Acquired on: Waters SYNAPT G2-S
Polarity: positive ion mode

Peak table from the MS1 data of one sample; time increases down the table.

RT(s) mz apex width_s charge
329 116.985 1.1e2 12 -
330 69.034 1.6e2 20 -
330 182.192 1.3e2 11 -
331 837.156 1.5e2 10 -
331 210.113 1.0e2 8 -
331 154.978 1.2e2 11 -
332 149.024 2.6e2 41 -
332 159.060 2.0e2 18 -
333 214.953 2.9e2 22 -
333 192.160 1.1e2 4 -
333 437.554 2.7e2 4 -
333 252.170 1.2e2 10 -
334 334.223 2.6e2 9 -
334 338.966 1.8e2 2 -
334 150.112 3.3e2 12 -
334 195.123 1.6e2 4 -
334 225.159 1.4e2 7 -
335 98.962 9.0e1 6 -
335 139.124 2.1e2 2 -
335 157.976 1.2e2 10 -
335 83.999 1.2e2 12 -
336 508.003 2.6e2 6 -
336 84.996 8.9e1 6 -
336 527.677 7.8e1 6 -
337 154.125 1.7e2 16 -
337 595.628 2.4e2 7 -
338 125.025 2.0e2 17 -
338 101.009 1.4e2 7 -
340 227.176 3.2e2 11 -
340 197.128 1.8e2 15 -
340 769.131 1.3e2 7 -
340 210.112 9.9e1 6 -
341 240.987 3.6e2 7 -
341 183.113 3.1e2 6 -
341 116.987 1.6e2 8 -
341 301.076 1.1e2 5 -
342 596.135 2.2e2 7 -
342 126.077 1.2e2 11 -
343 111.092 3.0e2 9 -
343 198.160 2.5e2 17 -
